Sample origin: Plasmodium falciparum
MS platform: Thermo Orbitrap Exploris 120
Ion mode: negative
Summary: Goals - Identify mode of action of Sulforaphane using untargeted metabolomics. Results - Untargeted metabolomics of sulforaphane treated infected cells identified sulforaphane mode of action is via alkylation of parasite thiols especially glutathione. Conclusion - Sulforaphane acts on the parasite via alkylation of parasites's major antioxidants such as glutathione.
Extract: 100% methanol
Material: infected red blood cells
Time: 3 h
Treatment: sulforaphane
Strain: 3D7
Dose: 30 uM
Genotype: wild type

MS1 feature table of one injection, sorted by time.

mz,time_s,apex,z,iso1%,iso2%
775.312,543,1.4e5,-,-,-
254.078,543,1.0e5,-,-,-
203.082,544,7.5e5,1,11,-
991.196,544,1.2e5,-,-,-
258.098,544,9.4e4,-,-,-
228.099,544,7.1e4,-,-,-
193.072,544,6.8e4,-,-,-
1005.170,544,6.7e4,-,-,-
307.075,545,3.9e5,-,-,-
215.104,545,3.3e5,-,-,-
761.297,546,2.0e5,-,-,-
483.128,547,3.2e5,1,18,-
718.305,547,1.8e5,-,-,-
483.075,547,1.3e5,-,-,-
288.066,547,1.2e5,-,-,-
153.533,547,1.1e5,-,-,-
306.088,548,2.5e5,-,-,-
124.991,548,2.3e5,-,-,-
471.065,548,8.5e4,-,-,-
578.331,548,2.7e5,-,-,-
609.103,548,2.7e5,1,22,-
260.089,548,1.9e5,-,-,-
306.086,548,1.8e5,-,-,-
487.107,548,1.5e5,-,-,-
507.083,548,8.6e4,-,-,-
135.541,548,6.9e4,-,-,-
989.199,549,3.4e5,-,-,-
403.556,549,9.9e4,-,-,-
719.309,549,7.1e4,-,-,-
803.496,550,1.7e5,1,48,-
583.030,550,1.5e5,-,-,-
91.030,550,1.3e5,-,-,-
696.187,551,1.3e5,-,-,-
808.119,552,1.1e5,1,37,-
93.020,552,7.7e4,-,-,-
378.134,553,2.6e5,1,20,-
514.304,553,1.5e5,-,-,-
716.175,553,1.1e5,-,-,-
790.189,553,1.1e5,-,-,-
344.032,553,7.8e4,-,-,-
364.118,553,6.9e4,-,-,-
505.087,554,5.5e5,-,-,-
568.083,555,9.6e4,-,-,-
328.046,555,8.7e4,-,-,-
242.078,555,7.8e4,-,-,-
737.199,555,7.1e4,-,-,-
328.058,556,3.1e5,-,-,-
273.076,557,1.2e5,-,-,-
448.230,558,6.4e5,1,20,4
82.278,558,1.8e5,-,-,-
283.078,558,1.1e5,-,-,-
462.246,558,2.0e5,1,31,-
225.099,558,1.9e5,-,-,-
356.171,558,1.3e5,-,-,-
288.156,559,1.4e5,-,-,-
467.127,559,8.7e4,-,-,-
209.067,559,7.6e4,-,-,-
93.020,559,6.9e4,-,-,-
744.556,560,1.6e5,-,-,-
514.357,560,8.5e4,-,-,-
549.305,562,7.4e4,-,-,-
308.057,565,1.8e5,-,-,-
175.072,565,1.7e5,-,-,-
528.738,565,9.0e4,-,-,-
283.255,565,7.7e4,-,-,-
245.114,567,5.2e5,1,12,-
206.047,567,1.3e5,-,-,-
167.058,567,1.1e5,-,-,-
663.426,567,9.7e4,-,-,-
627.409,567,7.3e4,-,-,-
211.084,568,3.8e5,-,-,-
591.343,568,3.2e5,-,-,-
528.237,568,1.8e5,-,-,-
689.428,568,1.6e5,1,45,-
359.157,569,1.3e5,-,-,-
955.689,569,3.1e5,-,-,-
128.072,569,3.1e5,-,-,-
164.035,569,1.5e5,-,-,-
251.115,569,9.3e4,-,-,-
201.124,569,7.8e4,-,-,-
93.020,569,7.0e4,-,-,-
731.529,570,2.8e5,-,-,-
224.056,571,1.2e5,-,-,-
771.568,571,9.9e4,-,-,-
716.474,571,9.4e4,-,-,-
618.391,571,6.7e4,-,-,-
713.474,573,6.0e5,1,45,-
504.210,573,1.8e5,1,30,-
745.543,573,1.7e5,1,23,-
399.250,573,1.6e5,-,-,-
378.097,573,1.0e5,-,-,-
166.984,573,9.5e4,-,-,-
149.045,574,3.9e5,-,-,-
205.083,575,2.3e5,-,-,-
632.173,575,2.1e5,1,44,-
969.705,575,2.0e5,1,60,23
330.061,575,1.0e5,-,-,-
489.312,575,9.4e4,-,-,-
677.443,575,7.4e4,-,-,-
580.284,575,7.2e4,-,-,-
758.555,576,3.7e5,-,-,-
956.692,576,1.8e5,-,-,-
631.248,576,8.9e4,-,-,-
858.844,576,7.7e4,2,88,-
601.382,576,7.5e4,-,-,-
742.425,577,6.8e4,-,-,-
503.352,578,7.1e4,-,-,-
81.059,579,1.5e5,-,-,-
587.231,579,1.0e5,-,-,-
75.278,579,7.3e4,-,-,-
589.328,580,1.2e5,-,-,-
983.720,580,9.1e4,-,-,-
759.559,580,9.1e4,-,-,-
547.317,580,3.0e5,-,-,-
533.253,580,8.5e4,-,-,-
200.056,580,8.2e4,-,-,-
624.337,580,6.7e4,-,-,-
453.336,581,1.7e5,-,-,-
572.080,581,1.7e5,-,-,-
389.168,581,1.4e5,-,-,-
337.104,581,1.4e5,-,-,-
592.347,581,1.0e5,-,-,-
855.546,582,1.4e5,-,-,-
236.077,583,2.8e5,1,13,-
715.470,583,2.0e5,-,-,-
122.976,583,2.0e5,-,-,-
150.042,583,1.6e5,-,-,-
517.164,583,8.7e4,-,-,-
646.107,583,7.2e4,-,-,-
718.488,583,7.0e4,-,-,-
563.282,583,6.5e4,-,-,-
575.312,584,5.4e5,-,-,-
623.333,584,2.0e5,-,-,-
540.126,584,1.4e5,1,28,-
172.958,584,1.2e5,-,-,-
500.104,584,8.2e4,-,-,-
473.311,584,7.7e4,-,-,-
631.382,584,7.3e4,-,-,-
795.433,585,4.6e5,1,53,-
587.231,585,2.2e5,-,-,-
134.895,585,2.1e5,-,-,-
143.916,585,1.9e5,-,-,-
647.242,585,1.6e5,-,-,-
105.019,585,1.5e5,-,-,-
567.270,585,1.4e5,-,-,-
856.549,586,7.1e4,-,-,-
368.157,587,1.7e5,-,-,-
697.380,587,1.2e5,-,-,-
302.136,587,1.0e5,-,-,-
140.072,587,6.8e4,-,-,-
178.044,588,1.5e5,1,20,-
209.060,588,1.2e5,-,-,-
87.009,589,5.2e5,-,-,-
705.423,589,4.6e5,1,33,-
499.100,589,4.2e5,-,-,-
329.124,589,1.4e5,-,-,-
745.514,589,1.3e5,-,-,-
931.591,589,1.2e5,-,-,-
444.246,589,1.1e5,1,29,-
261.138,589,8.5e4,-,-,-
320.092,589,7.2e4,-,-,-
275.068,590,1.3e5,-,-,-
82.616,590,9.5e4,-,-,-
529.162,590,8.4e4,-,-,-
282.084,590,8.4e4,-,-,-
464.174,591,1.3e5,-,-,-
321.049,591,1.5e5,-,-,-
932.595,591,8.1e4,-,-,-
511.111,591,7.5e4,-,-,-
305.045,592,5.3e5,1,11,-
611.403,592,1.2e5,-,-,-
179.056,594,5.8e5,-,-,-
111.020,595,1.7e5,-,-,-
531.255,595,9.8e4,-,-,-
593.323,596,2.2e5,1,32,-
746.516,596,7.4e4,-,-,-
679.504,598,1.5e5,-,-,-
364.118,600,5.8e5,1,16,-
421.681,600,1.4e5,2,29,-
594.202,600,8.4e4,-,-,-
232.094,601,1.7e5,-,-,-
405.096,601,1.1e5,-,-,-
487.252,602,3.8e5,1,23,-
844.370,603,1.4e5,1,56,-
556.274,603,9.4e4,-,-,-
576.316,603,1.5e5,-,-,-
587.366,606,3.9e5,1,41,-
664.118,606,1.8e5,1,27,-
189.077,606,9.2e4,-,-,-
391.154,607,3.5e5,1,20,-
202.048,607,1.7e5,-,-,-
167.021,607,1.0e5,-,-,-
857.561,607,8.1e4,-,-,-
858.568,607,7.5e4,1,57,-
151.061,607,6.6e4,-,-,-
191.056,608,6.6e5,-,-,-
288.120,608,1.6e5,-,-,-
263.071,608,6.7e4,-,-,-
413.136,608,6.6e4,-,-,-
516.231,609,1.7e5,1,35,-
278.981,609,7.5e4,-,-,-
631.393,610,4.8e5,1,31,12
164.039,610,1.8e5,-,-,-
245.114,610,1.0e5,-,-,-
616.373,610,6.9e4,-,-,-
275.088,611,3.6e5,1,10,-
470.152,611,7.5e4,-,-,-
290.088,612,3.8e5,1,13,-
244.167,612,2.0e5,-,-,-
229.083,612,1.5e5,-,-,-
140.986,612,1.2e5,-,-,-
359.119,612,1.2e5,-,-,-
115.004,613,4.1e5,-,-,-
228.099,613,3.8e5,1,8,-
630.274,613,2.4e5,1,29,-
228.051,613,2.0e5,-,-,-
358.209,613,1.3e5,-,-,-
362.120,613,9.1e4,-,-,-
865.158,613,6.7e4,-,-,-
245.078,613,4.4e5,1,8,-
318.076,613,1.4e5,-,-,-
557.144,613,1.3e5,-,-,-
663.338,614,1.1e5,1,33,-
568.280,614,8.9e4,-,-,-
73.568,615,6.3e5,-,-,-
459.257,615,2.8e5,1,21,-
368.038,615,1.5e5,-,-,-
457.248,615,1.4e5,-,-,-
843.176,615,1.3e5,-,-,-
211.001,615,1.3e5,-,-,-
273.073,615,1.2e5,-,-,-
424.033,616,1.7e5,-,-,-
653.140,616,1.5e5,1,21,-
275.054,616,1.4e5,-,-,-
526.119,616,1.1e5,-,-,-
1031.148,616,8.4e4,1,55,-
637.152,616,6.7e4,-,-,-
693.119,617,2.2e5,1,24,-
444.033,617,1.1e5,-,-,-
471.263,617,9.5e4,-,-,-
347.053,617,7.7e4,-,-,-
93.020,617,7.5e4,-,-,-
798.393,618,1.3e5,-,-,-
116.929,619,7.5e5,-,-,-
445.981,619,2.8e5,-,-,-
1009.165,620,6.9e5,1,34,10
767.646,620,1.9e5,2,67,-
549.295,620,1.2e5,-,-,-
835.634,621,1.7e5,2,62,-
662.131,621,1.3e5,1,32,-
143.035,622,2.3e5,-,-,-
874.193,622,1.5e5,-,-,-
662.139,622,1.5e5,1,27,-
558.065,622,1.0e5,-,-,-
73.679,623,2.5e5,-,-,-
932.632,623,8.6e4,2,73,-
888.270,623,7.8e4,-,-,-
1012.633,623,7.1e4,1,52,-
1004.647,624,3.9e5,1,48,-
134.047,624,6.6e4,-,-,-
873.190,624,4.2e5,-,-,-
662.603,624,4.1e5,1,15,-
110.407,624,1.1e5,-,-,-
110.463,624,9.0e4,-,-,-
345.141,624,9.0e4,-,-,-
760.079,625,3.1e5,1,27,-
1001.856,625,1.1e5,-,-,-
601.078,625,7.9e4,-,-,-
1005.148,626,3.7e5,1,25,-
702.080,626,8.0e4,-,-,-
303.083,627,2.4e5,-,-,-
969.186,627,1.8e5,-,-,-
306.040,627,8.5e4,-,-,-
684.085,628,5.7e5,1,23,-
562.036,628,2.3e5,-,-,-
1001.354,629,1.0e5,-,-,-
898.159,630,2.2e5,2,64,-
195.906,630,1.4e5,-,-,-
647.243,630,1.2e5,-,-,-
93.020,630,7.6e4,-,-,-
718.059,630,6.6e4,-,-,-
488.236,631,7.8e5,1,22,-
970.189,631,7.4e4,-,-,-
909.149,632,7.8e4,2,72,-
590.322,632,6.6e4,-,-,-
159.030,633,1.5e5,-,-,-
611.367,633,8.4e4,-,-,-
774.481,633,7.8e4,-,-,-
548.312,634,3.5e5,-,-,-
248.033,634,1.1e5,-,-,-
566.604,634,8.3e4,-,-,-
224.056,634,7.4e4,-,-,-
682.193,634,8.6e4,-,-,-
330.076,634,7.2e4,-,-,-
373.209,635,6.2e5,1,16,-
412.032,635,5.4e5,1,14,-
795.433,635,1.8e5,-,-,-
134.895,635,1.5e5,-,-,-
555.088,635,1.0e5,-,-,-
410.027,635,7.3e4,-,-,-
533.106,635,7.0e4,-,-,-
400.032,635,6.8e4,-,-,-
516.331,636,2.1e5,1,17,-
683.435,636,1.8e5,1,46,-
549.317,636,9.6e4,-,-,-
493.087,636,8.3e4,-,-,-
617.356,637,2.8e5,1,35,-
561.253,637,6.9e4,-,-,-
745.543,638,1.3e5,1,23,-
714.478,638,1.1e5,-,-,-
745.514,639,7.1e4,-,-,-
121.029,640,3.9e5,1,8,-
647.388,640,1.8e5,-,-,-
228.064,640,1.3e5,-,-,-
489.312,640,7.3e4,-,-,-
171.006,641,1.2e5,-,-,-
685.069,641,1.2e5,-,-,-
796.436,641,8.2e4,-,-,-
778.189,641,7.9e4,-,-,-
318.096,642,2.0e5,-,-,-
164.035,642,1.2e5,-,-,-
117.929,642,1.2e5,-,-,-
172.958,642,9.8e4,-,-,-
261.138,642,6.7e4,-,-,-
262.039,642,6.6e4,-,-,-
369.121,643,1.8e5,-,-,-
423.030,643,1.7e5,-,-,-
715.470,643,9.0e4,-,-,-
217.072,643,7.0e4,-,-,-
653.184,643,6.5e4,-,-,-
257.078,644,1.5e5,-,-,-
363.023,644,1.4e5,-,-,-
175.061,644,1.1e5,-,-,-
844.182,644,8.6e4,-,-,-
195.056,644,7.5e4,-,-,-
648.391,644,7.3e4,-,-,-
245.089,644,7.1e4,-,-,-
475.255,645,4.0e5,1,26,-
332.110,645,9.1e4,-,-,-
215.056,645,7.6e4,-,-,-
243.046,645,6.6e4,-,-,-
203.054,645,4.3e5,-,-,-
218.067,645,3.0e5,-,-,-
163.061,645,2.5e5,-,-,-
392.160,645,2.1e5,-,-,-
362.120,645,1.4e5,-,-,-
578.121,645,9.5e4,-,-,-
309.109,645,9.0e4,-,-,-
195.045,645,8.6e4,-,-,-
419.203,645,6.5e4,-,-,-
384.119,646,3.6e5,-,-,-
219.045,646,3.1e5,-,-,-
377.130,646,1.6e5,-,-,-
306.062,646,1.4e5,-,-,-
350.040,646,1.3e5,-,-,-
279.049,646,1.3e5,-,-,-
539.147,646,1.2e5,-,-,-
195.057,646,1.0e5,-,-,-
181.077,646,9.1e4,-,-,-
289.068,646,8.4e4,-,-,-
363.151,646,7.8e4,-,-,-
970.169,646,7.1e4,-,-,-
563.180,646,6.5e4,-,-,-
244.067,647,4.5e5,-,-,-
347.119,647,1.1e5,-,-,-
205.072,647,1.0e5,-,-,-
195.046,647,8.0e4,-,-,-
280.997,648,5.1e5,-,-,-
487.295,648,5.1e5,1,27,-
170.997,648,3.0e5,-,-,-
354.109,648,1.7e5,-,-,-
285.045,648,1.2e5,-,-,-
265.148,648,1.1e5,-,-,-
510.125,648,1.1e5,-,-,-
389.269,648,8.6e4,-,-,-
559.237,648,8.4e4,-,-,-
201.040,648,8.0e4,-,-,-
93.020,648,6.8e4,-,-,-
278.055,648,6.6e4,-,-,-
355.105,649,6.2e5,-,-,-
302.099,649,5.7e5,1,12,-
510.138,649,2.4e5,1,18,-
306.058,649,1.2e5,-,-,-
617.377,649,8.6e4,-,-,-
426.035,649,7.9e4,-,-,-
209.067,649,7.3e4,-,-,-
758.413,650,1.5e5,-,-,-
328.046,650,1.4e5,-,-,-
329.062,650,1.3e5,-,-,-
846.231,650,8.0e4,-,-,-
501.310,650,7.7e4,-,-,-
447.227,650,6.8e4,-,-,-
274.104,650,6.7e4,-,-,-
657.126,651,1.8e5,-,-,-
984.581,651,1.6e5,-,-,-
259.057,651,9.6e4,-,-,-
305.045,652,5.3e5,1,20,-
598.284,652,2.2e5,-,-,-
288.066,652,1.8e5,-,-,-
139.007,652,1.1e5,-,-,-
